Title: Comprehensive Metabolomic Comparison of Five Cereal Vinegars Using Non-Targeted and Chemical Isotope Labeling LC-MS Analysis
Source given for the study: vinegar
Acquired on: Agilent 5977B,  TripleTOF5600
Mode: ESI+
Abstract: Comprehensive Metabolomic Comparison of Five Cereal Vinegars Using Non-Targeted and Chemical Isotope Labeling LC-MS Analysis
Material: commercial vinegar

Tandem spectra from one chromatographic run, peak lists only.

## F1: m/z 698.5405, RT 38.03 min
+++ (above 20% of base peak): 119.084 207.024 311.284 411.328 425.329 453.345 523.445 523.475 551.474 551.512 653.398
++ (5-20%): 221.084 698.535

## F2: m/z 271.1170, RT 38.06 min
+++ (above 20% of base peak): 67.054 271.116
++ (5-20%): 80.953 148.087 241.076

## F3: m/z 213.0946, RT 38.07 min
+++ (above 20% of base peak): 196.087 197.093 211.097
++ (5-20%): 152.050 155.060 157.074 167.054 169.077 173.094 179.058 179.069 183.081
+ (below 5%): 70.070 117.060 131.060 140.049 177.099 181.075 184.085 195.069 195.075 195.086

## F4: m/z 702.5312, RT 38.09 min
+++ (above 20% of base peak): 177.120 185.083 254.813 256.822 283.256 297.087 313.270 355.073 370.737 503.321 539.516 639.586
++ (5-20%): 83.086

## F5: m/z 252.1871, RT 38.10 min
+++ (above 20% of base peak): 136.063 194.079 196.062 224.088
++ (5-20%): 73.068 79.057 80.049 81.035 95.080 105.066 122.062 126.092 150.015 193.081 196.048
+ (below 5%): 59.048 133.079

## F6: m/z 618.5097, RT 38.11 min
+++ (above 20% of base peak): 282.286 283.262 283.278 326.732 432.679 573.536 618.513
++ (5-20%): 145.093 185.081 198.859 270.797 386.689

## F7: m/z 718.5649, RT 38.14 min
+++ (above 20% of base peak): 718.559
++ (5-20%): 174.007 256.821
+ (below 5%): 80.953

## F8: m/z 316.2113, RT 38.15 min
+++ (above 20% of base peak): 67.057

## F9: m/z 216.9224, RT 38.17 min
+++ (above 20% of base peak): 69.069 72.043 86.099 126.095 146.066 171.107 199.115
++ (5-20%): 55.064 81.036 82.064 111.068

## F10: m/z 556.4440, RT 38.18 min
+++ (above 20% of base peak): 133.084 198.859 256.816 283.266 371.214 556.437
++ (5-20%): 80.949 177.110
+ (below 5%): 89.061

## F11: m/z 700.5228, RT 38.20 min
+++ (above 20% of base peak): 427.317 655.448 665.537
++ (5-20%): 119.085 120.088 227.137 441.305 441.327 521.374 655.413
+ (below 5%): 80.951 227.118 239.231

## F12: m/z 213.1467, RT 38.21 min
+++ (above 20% of base peak): 169.075 196.087 197.093 211.095
++ (5-20%): 55.057 140.045 152.054 166.054 167.059 168.066 168.078 179.060 181.076 184.086 194.070 195.072 195.091
+ (below 5%): 141.055 156.067 173.095 181.066 185.101

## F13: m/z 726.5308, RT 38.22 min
+++ (above 20% of base peak): 74.098 119.085 269.250 413.336 453.354 579.536 653.453 681.449 726.524
++ (5-20%): 72.079 91.059 685.430

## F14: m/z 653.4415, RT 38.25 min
+++ (above 20% of base peak): 119.086 653.446
++ (5-20%): 133.057 533.359
+ (below 5%): 91.052 133.071

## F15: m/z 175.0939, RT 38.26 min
+++ (above 20% of base peak): 57.939 92.900 157.040
++ (5-20%): 57.935

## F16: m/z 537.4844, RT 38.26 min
+++ (above 20% of base peak): 74.049 248.987 249.986 265.021 281.038 281.055 282.047 282.060 326.966 341.022 415.044 416.036 504.105 520.137
++ (5-20%): 147.066 148.070 149.046 207.032 208.037 266.026 327.954 327.966

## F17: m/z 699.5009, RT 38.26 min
+++ (above 20% of base peak): 119.085 654.438 699.498
++ (5-20%): 120.090 520.371 653.421
+ (below 5%): 77.042 129.052 135.079 385.285 385.311 386.291 519.369 636.420 636.451 652.360 653.443

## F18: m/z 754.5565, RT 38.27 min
+++ (above 20% of base peak): 101.073 102.126 119.087 297.286 481.391 519.365 653.435
++ (5-20%): 102.135

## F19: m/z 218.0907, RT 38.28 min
+++ (above 20% of base peak): 84.083 200.129
++ (5-20%): 72.084 94.903 128.110 146.098 156.105 182.113
+ (below 5%): 53.045 70.063 70.071 81.038 96.083 129.060 152.106

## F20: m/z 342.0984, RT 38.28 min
+++ (above 20% of base peak): 80.951 282.115
++ (5-20%): 82.948

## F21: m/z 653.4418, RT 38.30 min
+++ (above 20% of base peak): 119.084 653.450
+ (below 5%): 91.053

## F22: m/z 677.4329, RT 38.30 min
+++ (above 20% of base peak): 677.441
++ (5-20%): 659.554

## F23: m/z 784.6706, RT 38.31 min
+++ (above 20% of base peak): 256.815 432.687 483.357 749.615 749.673
++ (5-20%): 174.010 198.856 258.810 432.706 434.689 550.617 579.501 579.533 721.524
+ (below 5%): 196.854 258.823 376.896

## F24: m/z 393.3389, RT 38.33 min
+++ (above 20% of base peak): 251.171 322.253
++ (5-20%): 236.146 250.159
+ (below 5%): 150.028 180.082 210.130 378.302

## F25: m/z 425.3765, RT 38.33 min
+++ (above 20% of base peak): 365.178 365.200
++ (5-20%): 57.074 95.087
+ (below 5%): 71.048 80.948

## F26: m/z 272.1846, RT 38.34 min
+++ (above 20% of base peak): 172.092 230.157 254.252

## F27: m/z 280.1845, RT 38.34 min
+++ (above 20% of base peak): 149.023 150.027 201.043 202.050
++ (5-20%): 65.042 77.043 94.043 121.027 122.030 142.074 171.041 174.057
+ (below 5%): 57.074 78.047 124.000 129.067 154.057 172.041 184.040

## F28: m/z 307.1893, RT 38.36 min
+++ (above 20% of base peak): 80.950 82.989 149.019
++ (5-20%): 138.910
+ (below 5%): 64.977

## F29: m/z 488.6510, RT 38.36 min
+++ (above 20% of base peak): 80.946 82.944 138.915 165.094 196.853 242.947 254.822 372.745
++ (5-20%): 119.084 254.839 256.822
+ (below 5%): 74.100

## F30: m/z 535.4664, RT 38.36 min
+++ (above 20% of base peak): 535.470
++ (5-20%): 147.066 219.202 250.182 265.909 281.056 415.026 503.127
+ (below 5%): 133.082 163.153 176.069 221.082 281.030 326.976
